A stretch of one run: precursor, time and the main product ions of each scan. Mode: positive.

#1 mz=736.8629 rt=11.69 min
{"ms2": [[226.951, 100.0], [362.929, 24.5], [158.966, 13.3], [430.907, 9.2], [430.877, 6.4], [227.952, 6.0], [498.889, 5.5], [294.925, 5.4], [175.031, 4.0], [430.816, 3.6]]}

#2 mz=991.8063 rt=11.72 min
{"ms2": [[226.954, 100.0], [362.927, 32.9], [158.965, 22.3], [430.913, 21.5], [243.943, 17.5], [270.976, 16.7], [200.951, 13.9], [447.894, 13.9], [498.902, 13.0], [362.886, 10.7]]}

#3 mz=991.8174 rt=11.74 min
{"ms2": [[226.952, 100.0], [362.922, 28.8], [430.913, 19.1], [379.919, 18.6], [243.951, 15.6], [498.897, 15.1], [158.969, 14.8], [227.951, 12.6], [447.896, 11.0], [294.929, 10.8]]}

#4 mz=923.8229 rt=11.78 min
{"ms2": [[226.952, 100.0], [362.926, 28.8], [430.913, 23.2], [158.963, 13.9], [146.982, 13.6], [447.899, 12.8], [379.920, 12.6], [312.038, 11.4], [243.940, 10.7], [135.001, 9.6]]}

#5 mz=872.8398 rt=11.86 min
{"ms2": [[226.951, 100.0], [430.914, 38.5], [362.922, 31.4], [270.975, 15.6], [158.961, 15.0], [498.894, 12.8], [294.936, 11.7], [770.844, 10.1], [566.855, 8.8], [594.270, 8.5]]}

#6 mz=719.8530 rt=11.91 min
{"ms2": [[226.953, 100.0], [243.937, 21.3], [158.964, 18.1], [244.976, 15.5], [176.066, 14.4], [175.033, 12.3], [312.037, 11.1], [447.914, 10.3], [200.953, 9.2], [378.992, 7.2]]}

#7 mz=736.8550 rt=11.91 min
{"ms2": [[226.951, 100.0], [362.926, 23.9], [158.960, 15.0], [430.911, 13.7], [294.928, 9.3], [270.970, 4.9], [498.908, 4.8], [362.967, 3.2], [135.012, 3.1], [200.954, 3.0]]}

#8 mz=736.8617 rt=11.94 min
{"ms2": [[226.952, 100.0], [158.960, 22.4], [362.933, 16.6], [294.938, 16.3], [430.919, 7.4], [430.896, 7.3], [200.957, 4.6], [270.960, 4.4], [566.878, 4.1], [474.968, 4.0]]}

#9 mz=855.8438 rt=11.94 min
{"ms2": [[226.954, 100.0], [362.928, 23.9], [243.938, 20.0], [312.044, 11.6], [270.978, 10.8], [158.965, 10.7], [294.941, 10.5], [430.923, 10.2], [227.950, 8.3], [447.921, 7.9]]}

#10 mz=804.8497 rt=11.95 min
{"ms2": [[226.949, 100.0], [362.924, 30.4], [430.913, 20.5], [294.932, 13.5], [146.982, 12.4], [158.964, 10.7], [566.880, 9.8], [498.912, 9.7], [625.517, 6.4], [430.845, 6.0]]}

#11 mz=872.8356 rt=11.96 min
{"ms2": [[226.948, 100.0], [362.915, 30.5], [430.913, 30.3], [158.964, 19.6], [294.942, 16.0], [430.875, 13.6], [566.891, 9.9], [808.583, 9.9], [431.907, 7.8], [808.541, 7.8]]}

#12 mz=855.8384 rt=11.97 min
{"ms2": [[226.953, 100.0], [158.965, 18.6], [243.939, 18.0], [362.920, 16.7], [447.912, 14.2], [379.923, 9.1], [270.971, 9.0], [200.954, 8.9], [430.922, 8.8], [228.958, 7.2]]}

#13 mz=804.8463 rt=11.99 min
{"ms2": [[226.950, 100.0], [362.925, 26.9], [430.912, 23.9], [158.968, 11.4], [294.921, 8.8], [294.944, 7.9], [226.902, 7.7], [184.075, 7.0], [270.966, 6.1], [146.980, 6.1]]}

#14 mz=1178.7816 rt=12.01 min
{"ms2": [[430.911, 100.0], [226.950, 86.6], [362.922, 62.2], [566.888, 59.0], [498.903, 49.0], [702.844, 47.4], [634.880, 24.6], [770.876, 20.1], [770.844, 17.2], [431.915, 16.9]]}

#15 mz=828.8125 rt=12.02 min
{"ms2": [[226.952, 100.0], [216.921, 24.3], [352.892, 17.8], [270.978, 17.5], [294.945, 12.9], [420.871, 12.5], [430.916, 11.0], [488.872, 11.0], [354.883, 10.8], [362.919, 10.6]]}

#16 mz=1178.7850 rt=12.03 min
{"ms2": [[430.911, 100.0], [226.951, 96.2], [566.891, 70.6], [498.900, 68.3], [362.923, 51.1], [634.880, 43.4], [702.860, 31.7], [227.954, 19.3], [158.965, 16.7], [770.848, 16.5]]}

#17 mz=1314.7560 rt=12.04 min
{"ms2": [[226.951, 100.0], [430.908, 48.8], [702.860, 41.8], [498.892, 38.6], [770.863, 33.5], [362.930, 28.3], [838.807, 28.3], [566.887, 27.7], [634.877, 27.5], [270.982, 14.8]]}

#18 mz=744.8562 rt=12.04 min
{"ms2": [[200.952, 100.0], [270.975, 55.0], [226.949, 42.8], [135.000, 31.5], [336.925, 20.3], [158.967, 17.8], [226.919, 11.8], [472.898, 9.3], [403.074, 6.5], [416.988, 5.9]]}

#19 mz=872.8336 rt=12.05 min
{"ms2": [[226.951, 100.0], [430.909, 20.6], [362.921, 18.3], [270.979, 17.1], [158.963, 15.8], [294.937, 8.1], [227.953, 7.6], [135.003, 7.1], [200.956, 6.5], [430.854, 5.8]]}

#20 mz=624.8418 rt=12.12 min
{"ms2": [[622.034, 100.0], [226.951, 44.5], [158.964, 30.9], [623.033, 26.9], [216.921, 26.8], [540.009, 20.7], [200.949, 15.4], [218.917, 14.6], [331.960, 6.2], [245.936, 6.2]]}

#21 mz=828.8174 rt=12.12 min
{"ms2": [[226.951, 100.0], [216.920, 39.5], [158.964, 28.6], [352.897, 24.9], [420.887, 21.5], [200.951, 18.7], [294.940, 15.3], [362.926, 15.3], [146.978, 14.9], [336.920, 12.1]]}

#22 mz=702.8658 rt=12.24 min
{"ms2": [[226.951, 100.0], [158.964, 23.7], [362.925, 12.7], [430.912, 4.8], [294.939, 3.9]]}

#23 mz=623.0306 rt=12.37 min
{"ms2": [[540.004, 100.0], [623.023, 89.5], [558.017, 36.3], [477.992, 33.5], [475.997, 28.8], [393.968, 23.3], [455.984, 22.5], [415.967, 18.4], [331.951, 15.0], [413.971, 13.1]]}

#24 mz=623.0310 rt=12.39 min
{"ms2": [[623.035, 100.0], [540.005, 88.5], [477.988, 35.9], [558.016, 29.5], [393.970, 27.5], [455.988, 23.0], [415.972, 17.8], [475.986, 17.5], [413.978, 13.1], [351.962, 13.0]]}

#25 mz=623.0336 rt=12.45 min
{"ms2": [[623.030, 100.0], [540.004, 88.2], [477.987, 35.7], [558.013, 32.8], [475.994, 25.1], [393.968, 20.0], [455.987, 18.7], [413.977, 15.2], [541.009, 14.6], [415.973, 12.6]]}

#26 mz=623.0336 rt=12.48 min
{"ms2": [[540.006, 100.0], [623.034, 98.6], [477.987, 40.8], [393.970, 29.1], [558.013, 26.1], [475.998, 23.1], [455.982, 19.1], [413.977, 13.6], [331.953, 13.1], [415.972, 12.1]]}

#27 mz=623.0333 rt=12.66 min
{"ms2": [[540.007, 100.0], [623.034, 96.2], [477.988, 41.2], [558.016, 36.5], [475.993, 23.0], [455.983, 22.5], [393.971, 21.9], [413.974, 15.7], [415.972, 14.9], [331.954, 12.7]]}

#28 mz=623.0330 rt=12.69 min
{"ms2": [[540.006, 100.0], [623.032, 96.6], [477.990, 40.5], [558.017, 37.5], [393.969, 28.6], [475.992, 21.5], [455.985, 18.5], [331.951, 17.0], [415.970, 15.9], [413.974, 15.8]]}

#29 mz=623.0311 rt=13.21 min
{"ms2": [[540.007, 100.0], [623.032, 88.9], [477.989, 39.2], [558.018, 32.2], [393.968, 26.2], [475.992, 22.8], [455.987, 19.8], [541.010, 14.4], [415.973, 14.3], [413.977, 13.8]]}

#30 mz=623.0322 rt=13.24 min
{"ms2": [[540.007, 100.0], [623.033, 91.1], [477.989, 40.8], [558.018, 33.0], [393.968, 25.8], [475.994, 23.0], [455.988, 19.2], [415.972, 15.1], [331.954, 13.3], [413.976, 12.9]]}

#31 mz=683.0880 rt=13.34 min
{"ms2": [[622.029, 100.0], [621.939, 14.8], [540.003, 14.1], [623.016, 13.9], [621.834, 8.4], [622.914, 6.6], [227.029, 5.7], [167.023, 5.6], [622.968, 5.6], [477.992, 5.5]]}

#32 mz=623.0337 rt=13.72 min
{"ms2": [[540.006, 100.0], [623.032, 94.9], [477.989, 39.7], [558.017, 37.2], [393.969, 25.1], [475.995, 22.4], [455.989, 20.9], [415.972, 14.9], [413.977, 14.0], [541.007, 13.9]]}

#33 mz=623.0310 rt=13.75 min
{"ms2": [[540.005, 100.0], [623.031, 94.1], [477.987, 39.0], [558.017, 37.2], [475.994, 27.2], [393.969, 26.7], [455.987, 20.5], [413.978, 17.3], [415.973, 15.1], [331.951, 13.5]]}

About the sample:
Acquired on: maXis
Sample: run type: blank; method: positive mode LC-MS/MS, maXis
Study: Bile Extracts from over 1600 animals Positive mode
